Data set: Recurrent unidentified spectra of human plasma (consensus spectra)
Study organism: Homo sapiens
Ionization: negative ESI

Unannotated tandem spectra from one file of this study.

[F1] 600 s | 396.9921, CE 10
{396.9912, 100%} {247.9409, 1%} {371.0120, 1%}
{353.0018, 1%}

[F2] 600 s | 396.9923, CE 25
{371.0120, 100%} {396.9913, 57%} {187.0009, 16%}
{372.0154, 10%} {353.0020, 4%} {311.0138, 4%}
{267.0240, 4%} {121.0291, 3%} {226.9935, 2%}
{345.0328, 2%}

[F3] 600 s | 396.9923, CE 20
{396.9913, 100%} {371.0121, 43%} {353.0020, 6%}
{372.0153, 4%} {187.0010, 4%} {247.9412, 1%}
{311.0138, 1%} {355.0035, 1%} {226.9939, 1%}
{267.0240, 1%}

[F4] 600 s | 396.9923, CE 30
{371.0120, 100%} {187.0009, 30%} {396.9913, 16%}
{372.0154, 11%} {345.0329, 10%} {121.0292, 8%}
{265.0479, 7%} {267.0241, 6%} {311.0138, 6%}
{161.0216, 4%} {226.9935, 2%} {355.0037, 2%}

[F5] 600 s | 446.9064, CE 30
{174.9561, 100%} {242.9435, 12%} {310.8704, 6%}
{146.9609, 3%} {175.9591, 2%}

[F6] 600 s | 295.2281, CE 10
{295.2274, 100%} {242.0031, 36%} {248.9714, 33%}
{269.9981, 17%} {223.9925, 5%} {251.9875, 4%}
{249.9746, 3%} {257.9979, 2%} {285.9929, 1%}
{89.9404, 1%} {277.2167, 1%}

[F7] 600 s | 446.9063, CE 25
{174.9559, 100%} {242.9434, 34%} {310.8715, 7%}
{231.9673, 2%} {175.9590, 2%} {316.9275, 2%}

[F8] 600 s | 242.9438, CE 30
{146.9612, 100%} {174.9561, 25%} {118.9664, 6%}
{147.9643, 2%}

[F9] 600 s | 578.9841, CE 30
{390.9744, 100%} {364.9951, 49%} {165.0190, 39%}
{121.0291, 25%} {391.9778, 13%} {430.9668, 10%}
{365.9985, 5%} {412.9653, 3%} {166.0222, 2%}

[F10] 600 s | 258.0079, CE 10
{258.0075, 100%} {190.9281, 2%} {178.0506, 1%}
{239.9026, 1%} {146.9383, 1%}

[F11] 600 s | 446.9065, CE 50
{174.9561, 100%} {146.9612, 76%} {282.8750, 7%}
{148.9565, 5%} {89.0242, 4%} {254.8804, 3%}
{118.9661, 3%} {136.9096, 2%}

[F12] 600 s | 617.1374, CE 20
{165.0190, 100%} {353.0275, 71%} {375.0100, 47%}
{451.1094, 12%} {429.1275, 9%} {354.0310, 7%}
{121.0291, 5%} {376.0132, 4%} {166.0224, 4%}

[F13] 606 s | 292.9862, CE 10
{157.0110, 100%} {89.0239, 17%} {112.9850, 10%}
{224.9978, 8%} {158.0143, 3%} {203.9028, 3%}
{224.9855, 2%} {247.8924, 2%} {156.8944, 2%}

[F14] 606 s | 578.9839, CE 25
{390.9743, 100%} {165.0188, 47%} {430.9667, 20%}
{121.0290, 15%} {391.9777, 15%} {364.9950, 13%}
{412.9651, 4%} {166.0220, 3%} {431.9699, 2%}

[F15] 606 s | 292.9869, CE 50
{89.0246, 100%} {152.9176, 15%} {68.9960, 5%}
{57.9759, 4%} {129.0043, 4%} {90.0276, 3%}
{192.9336, 2%}

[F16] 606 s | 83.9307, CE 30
{83.9306, 100%} {68.0012, 4%} {81.0339, 1%}

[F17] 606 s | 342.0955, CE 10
{342.0947, 100%} {274.1075, 25%} {274.8841, 8%}
{275.0436, 7%} {121.0286, 4%} {274.9016, 3%}
{189.0156, 3%} {275.1105, 3%} {252.8273, 2%}
{274.9243, 2%} {273.8992, 2%} {323.8536, 2%}
{231.9666, 2%} {174.9549, 1%}

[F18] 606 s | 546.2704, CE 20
{546.2696, 100%} {510.2943, 18%} {366.8555, 4%}
{442.1609, 1%} {317.0277, 1%} {130.1541, 1%}
{205.1075, 1%} {318.8066, 1%} {133.9334, 1%}

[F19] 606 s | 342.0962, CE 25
{121.0297, 100%} {274.1085, 19%} {206.8981, 8%}
{189.0170, 5%} {251.8709, 5%} {122.0327, 4%}
{146.9611, 4%} {185.8838, 3%} {342.0956, 2%}
{138.9278, 2%}

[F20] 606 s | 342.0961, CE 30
{121.0297, 100%} {274.1086, 6%} {251.8707, 5%}
{146.9613, 5%} {206.8977, 5%} {122.0331, 4%}
{189.0165, 3%} {89.0243, 2%}

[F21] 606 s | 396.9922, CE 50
{121.0292, 100%} {161.0217, 55%} {187.0009, 37%}
{345.0329, 23%} {267.0240, 18%} {265.0479, 15%}
{122.0325, 5%} {371.0124, 4%} {311.0138, 2%}

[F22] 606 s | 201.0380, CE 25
{89.0244, 100%} {172.8857, 6%} {90.0277, 2%}

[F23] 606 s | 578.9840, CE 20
{390.9744, 100%} {165.0190, 61%} {430.9668, 37%}
{391.9779, 13%} {121.0292, 9%} {412.9654, 5%}
{431.9702, 5%} {166.0223, 4%} {578.9823, 4%}
{364.9950, 2%}

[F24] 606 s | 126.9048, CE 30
{126.9047, 100%} {125.8729, 1%}

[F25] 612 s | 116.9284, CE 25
{116.9283, 100%} {99.9256, 33%} {71.0501, 2%}
{73.0293, 1%} {100.9257, 1%}

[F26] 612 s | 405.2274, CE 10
{405.2267, 100%} {336.8553, 1%}

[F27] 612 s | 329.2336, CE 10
{329.2327, 100%} {291.8807, 7%} {293.8776, 3%}
{292.8837, 2%} {247.9414, 1%} {165.0187, 1%}

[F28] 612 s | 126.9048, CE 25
{126.9047, 100%} {125.8729, 1%}

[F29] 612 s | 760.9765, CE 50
{517.0103, 100%} {518.0139, 15%} {542.9897, 14%}
{121.0292, 14%} {364.9953, 12%} {339.0158, 11%}
{242.0029, 7%} {267.0239, 7%} {372.9917, 6%}

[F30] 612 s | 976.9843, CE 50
{339.0159, 100%} {364.9950, 82%} {371.0120, 11%}
{390.9742, 8%} {340.0190, 6%} {121.0289, 6%}
{365.9982, 5%} {267.0237, 4%} {194.9965, 3%}
{404.9872, 3%} {187.0008, 3%}

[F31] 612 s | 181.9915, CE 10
{181.9912, 100%} {112.9852, 39%} {137.0238, 4%}
{136.9830, 2%}

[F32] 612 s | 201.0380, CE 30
{89.0244, 100%} {172.8857, 6%} {90.0278, 2%}

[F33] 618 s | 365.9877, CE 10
{230.0125, 100%} {251.9944, 46%} {365.9871, 27%}
{297.9999, 10%} {174.9557, 7%} {319.9817, 7%}
{231.0158, 7%} {297.9006, 6%} {285.9573, 4%}
{252.9978, 3%}

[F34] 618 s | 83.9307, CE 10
{83.9305, 100%} {83.0248, 21%} {83.0499, 1%}
{84.0281, 1%} {82.9892, 1%}

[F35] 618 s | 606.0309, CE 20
{353.0275, 100%} {165.0190, 96%} {230.0126, 95%}
{418.0211, 41%} {396.9913, 39%} {440.0032, 30%}
{354.0313, 10%} {121.0290, 6%} {166.0222, 6%}
{231.0157, 5%} {419.0240, 5%} {441.0073, 2%}

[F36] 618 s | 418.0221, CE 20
{230.0126, 100%} {165.0190, 45%} {121.0292, 7%}
{231.0161, 6%} {418.0207, 5%} {166.0223, 3%}

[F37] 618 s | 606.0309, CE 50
{121.0292, 100%} {230.0125, 100%} {150.0557, 92%}
{371.0121, 51%} {165.0190, 45%} {187.0009, 22%}
{345.0330, 19%} {265.0477, 11%} {161.0213, 6%}
{151.0588, 5%} {79.9570, 4%} {396.9912, 4%}
{122.0323, 3%} {231.0156, 3%}

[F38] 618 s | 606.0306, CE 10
{353.0272, 100%} {440.0027, 45%} {418.0209, 23%}
{354.0305, 10%} {165.0187, 10%} {230.0123, 9%}
{441.0058, 5%} {419.0232, 2%}

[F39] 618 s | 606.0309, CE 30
{230.0125, 100%} {165.0190, 88%} {396.9913, 42%}
{121.0292, 14%} {371.0119, 8%} {353.0278, 6%}
{231.0161, 5%} {166.0219, 4%} {150.0556, 2%}

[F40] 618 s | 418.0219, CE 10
{418.0207, 100%} {230.0123, 39%} {165.0188, 32%}
{231.0155, 2%} {166.0218, 1%} {372.9846, 1%}
{121.0287, 1%} {228.9889, 1%}

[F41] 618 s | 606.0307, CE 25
{230.0125, 100%} {165.0190, 99%} {396.9913, 46%}
{353.0275, 26%} {418.0204, 11%} {121.0291, 9%}
{231.0157, 5%} {440.0025, 5%} {166.0222, 5%}
{354.0305, 3%} {581.0020, 2%} {371.0120, 2%}

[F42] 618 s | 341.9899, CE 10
{230.0124, 100%} {251.9944, 97%} {341.9895, 45%}
{253.1337, 15%} {231.0155, 8%} {252.9971, 7%}
{190.9277, 6%} {274.8845, 5%}

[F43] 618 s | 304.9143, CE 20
{174.9560, 100%} {146.9611, 9%} {175.9592, 2%}
{304.9137, 2%}

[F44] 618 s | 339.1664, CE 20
{339.1658, 100%} {242.0034, 43%} {292.9977, 22%}
{194.9973, 19%} {269.9982, 8%} {223.9925, 4%}
{121.0291, 4%} {248.9715, 4%} {295.9770, 4%}
{101.0239, 3%} {257.9982, 3%} {254.9884, 3%}
{294.0022, 2%} {59.0135, 2%}

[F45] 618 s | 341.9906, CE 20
{230.0130, 100%} {251.9950, 82%} {253.1345, 11%}
{231.0164, 8%} {252.9983, 7%} {251.8709, 4%}
{279.8659, 3%} {150.0566, 3%} {78.9592, 3%}
{146.9387, 3%} {261.9539, 2%}

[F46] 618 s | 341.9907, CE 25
{230.0131, 100%} {251.9950, 78%} {253.1347, 11%}
{150.0564, 11%} {251.8709, 8%} {231.0166, 8%}
{149.0485, 7%} {206.8980, 6%} {252.9982, 5%}
{146.9387, 3%} {238.1117, 3%} {78.9592, 2%}
{235.8759, 2%}

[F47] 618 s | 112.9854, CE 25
{68.9954, 100%}

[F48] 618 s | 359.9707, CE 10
{313.9647, 100%} {230.0124, 50%} {359.9700, 29%}
{314.9679, 9%} {291.8831, 9%} {280.0135, 7%}
{157.0114, 4%} {231.0156, 3%}

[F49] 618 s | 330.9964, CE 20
{263.0083, 100%} {218.9821, 27%} {264.0117, 5%}
{148.9186, 4%} {235.0132, 3%} {172.9766, 3%}
{104.9286, 2%} {190.9869, 2%} {234.9321, 2%}
{217.0024, 2%}

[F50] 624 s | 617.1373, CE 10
{353.0273, 100%} {375.0095, 89%} {165.0187, 18%}
{451.1092, 18%} {354.0310, 9%} {429.1269, 9%}
{376.0129, 8%} {617.1355, 5%}

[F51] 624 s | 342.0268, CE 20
{230.0127, 100%} {251.9947, 7%} {231.0162, 6%}
{150.0561, 3%}

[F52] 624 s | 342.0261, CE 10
{230.0120, 100%} {342.0253, 22%} {251.9938, 12%}
{231.0155, 6%}

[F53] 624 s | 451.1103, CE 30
{241.1191, 100%} {197.1292, 14%} {242.1226, 8%}
{263.1011, 8%} {165.0190, 6%} {187.0009, 5%}
{451.1100, 5%} {431.1035, 3%} {303.0943, 3%}
{152.9955, 3%} {121.0291, 3%}

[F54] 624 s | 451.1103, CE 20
{241.1191, 100%} {451.1094, 72%} {165.0190, 11%}
{383.9568, 9%} {242.1225, 8%} {263.1013, 6%}
{152.9954, 3%} {187.0008, 3%} {339.9674, 3%}
{431.1038, 2%}

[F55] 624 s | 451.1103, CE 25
{241.1190, 100%} {451.1095, 18%} {242.1227, 8%}
{165.0190, 8%} {263.1010, 6%} {197.1292, 4%}
{187.0011, 4%} {152.9954, 3%} {431.1036, 2%}
{303.0941, 2%}

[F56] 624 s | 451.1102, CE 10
{451.1092, 100%} {383.9568, 7%} {241.1188, 3%}
{392.1480, 1%} {165.0183, 1%} {406.0448, 1%}

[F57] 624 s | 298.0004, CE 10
{230.0124, 100%} {251.9944, 20%} {231.0159, 6%}
{298.0000, 3%}

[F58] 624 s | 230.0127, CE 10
{230.0124, 100%} {150.0557, 7%}

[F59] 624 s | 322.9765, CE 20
{254.9885, 100%} {187.0010, 64%} {277.1438, 15%}
{296.9359, 12%} {287.8886, 10%} {80.9163, 9%}
{255.9916, 8%} {243.8986, 5%} {276.1712, 5%}
{241.1189, 4%} {121.0287, 3%} {174.9556, 3%}

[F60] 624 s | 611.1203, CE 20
{368.9924, 100%} {220.9765, 53%} {445.0926, 31%}
{369.9956, 11%} {446.0953, 5%} {165.0188, 3%}
{221.9800, 2%}

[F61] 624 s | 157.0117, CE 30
{89.0241, 100%} {99.9255, 5%} {57.9753, 3%}
{128.9003, 3%} {129.0040, 2%}

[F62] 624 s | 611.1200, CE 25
{220.9765, 100%} {368.9925, 45%} {445.0922, 22%}
{221.9798, 5%} {369.9964, 4%} {427.0829, 3%}
{446.0957, 3%} {165.0190, 2%} {297.0767, 2%}

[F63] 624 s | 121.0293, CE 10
{121.0292, 100%} {120.0560, 1%} {120.0450, 1%}

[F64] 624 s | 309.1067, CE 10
{241.1188, 100%} {309.1065, 50%} {263.1008, 34%}
{242.1224, 8%} {240.9275, 4%} {264.1043, 3%}

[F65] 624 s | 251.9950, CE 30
{149.0481, 100%} {134.0247, 17%} {251.9946, 15%}
{150.0511, 7%} {188.0327, 3%} {89.0244, 3%}
{147.0324, 3%} {132.0452, 3%}

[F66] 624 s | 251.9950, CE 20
{251.9946, 100%} {149.0481, 53%} {188.0328, 6%}
{89.0243, 3%} {150.0510, 3%} {132.0452, 2%}
{116.9283, 1%} {147.0323, 1%} {134.0245, 1%}

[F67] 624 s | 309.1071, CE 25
{241.1192, 100%} {197.1294, 22%} {263.1012, 20%}
{242.1229, 9%} {172.9405, 3%}

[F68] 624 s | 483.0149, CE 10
{483.0139, 100%} {230.0125, 70%} {231.0160, 4%}

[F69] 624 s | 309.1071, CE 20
{241.1192, 100%} {263.1012, 21%} {242.1228, 8%}
{197.1293, 5%}

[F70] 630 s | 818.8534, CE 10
{818.8517, 100%} {819.3531, 80%}

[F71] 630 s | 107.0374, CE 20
{107.0373, 100%} {106.0408, 1%}

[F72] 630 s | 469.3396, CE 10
{469.3387, 100%} {333.0170, 1%}

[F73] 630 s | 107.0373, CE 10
{107.0372, 100%}

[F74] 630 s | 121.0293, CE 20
{121.0292, 100%} {94.0293, 1%}

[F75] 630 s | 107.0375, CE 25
{107.0373, 100%} {106.9434, 1%}

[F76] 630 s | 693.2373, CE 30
{241.1190, 100%} {165.0190, 87%} {451.1094, 27%}
{121.0292, 17%} {263.1010, 6%} {242.1223, 5%}
{429.1271, 4%} {166.0219, 3%}

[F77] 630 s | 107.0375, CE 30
{107.0373, 100%} {106.9435, 3%} {106.0408, 1%}

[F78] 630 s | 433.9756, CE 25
{230.0130, 100%} {251.9950, 25%} {174.9563, 20%}
{304.9139, 8%} {231.0167, 7%} {152.9958, 3%}
{387.9088, 3%} {150.0561, 2%}

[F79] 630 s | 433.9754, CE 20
{230.0129, 100%} {251.9948, 29%} {304.9138, 16%}
{174.9561, 13%} {231.0163, 7%} {387.9092, 4%}
{298.0004, 4%} {297.8999, 3%} {252.9968, 2%}

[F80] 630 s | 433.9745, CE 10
{230.0120, 100%} {297.9992, 96%} {251.9939, 63%}
{174.9553, 23%} {304.9125, 21%} {365.8867, 10%}
{299.0024, 9%} {319.9808, 9%} {387.9064, 8%}
{231.0145, 8%} {387.9677, 8%} {365.9848, 7%}
{252.9966, 4%} {235.9247, 4%}

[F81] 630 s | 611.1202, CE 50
{194.9973, 100%} {220.9765, 72%} {297.0768, 18%}
{121.0290, 7%} {279.0661, 6%} {299.0231, 5%}
{196.0003, 4%} {339.1023, 3%}

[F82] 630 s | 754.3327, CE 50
{128.0362, 100%} {127.0522, 50%} {185.0577, 42%}
{141.0679, 34%} {184.0736, 25%} {145.0627, 17%}
{441.2108, 15%} {96.0101, 11%} {166.0632, 10%}
{331.1428, 10%} {167.0469, 9%} {312.1681, 8%}
{295.1413, 7%} {251.1518, 6%}

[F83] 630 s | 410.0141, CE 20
{230.0129, 100%} {251.9948, 18%} {342.0264, 8%}
{231.0166, 6%} {280.0136, 4%} {274.9026, 2%}

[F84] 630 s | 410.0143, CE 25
{230.0129, 100%} {251.9949, 15%} {231.0166, 6%}
{280.0141, 5%} {150.0561, 3%} {231.9677, 2%}
{178.9204, 2%}

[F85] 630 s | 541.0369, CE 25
{165.0190, 100%} {353.0273, 23%} {241.1190, 11%}
{121.0292, 9%} {166.0222, 6%} {375.0104, 4%}
{354.0316, 3%} {263.1011, 3%}

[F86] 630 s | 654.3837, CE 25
{654.3827, 100%} {304.9139, 5%} {357.2144, 4%}
{297.1461, 3%} {467.2527, 2%}

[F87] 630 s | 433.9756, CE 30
{230.0131, 100%} {251.9949, 20%} {174.9564, 19%}
{150.0564, 7%} {231.0161, 6%} {152.9962, 4%}
{238.8615, 3%} {146.9613, 3%} {304.9144, 2%}

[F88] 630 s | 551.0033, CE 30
{230.0134, 100%} {278.9154, 11%} {251.9951, 7%}
{231.0165, 6%} {150.0566, 4%} {313.9655, 2%}
{174.9566, 2%}

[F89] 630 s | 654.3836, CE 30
{654.3826, 100%} {357.2151, 17%} {297.1462, 16%}
{187.1093, 6%} {467.2512, 5%} {339.2038, 5%}
{527.3199, 5%} {304.9147, 3%} {466.2669, 2%}
{174.9565, 2%} {358.2184, 1%} {296.1625, 1%}

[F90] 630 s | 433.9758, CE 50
{150.0562, 100%} {230.0129, 41%} {146.9613, 21%}
{149.0483, 14%} {174.9561, 9%} {238.8614, 7%}
{151.0593, 7%} {251.9949, 7%} {79.9574, 5%}
{152.9955, 3%} {134.0246, 3%} {154.8887, 3%}
{89.0243, 3%} {231.0164, 3%}

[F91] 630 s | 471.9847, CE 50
{150.0564, 100%} {230.0132, 50%} {89.0250, 33%}
{172.9770, 31%} {164.9178, 17%} {190.9872, 13%}
{208.9438, 10%} {170.9609, 9%} {144.9821, 9%}
{151.0596, 7%} {200.8807, 5%} {146.9611, 5%}
{231.0161, 4%} {203.0140, 4%}
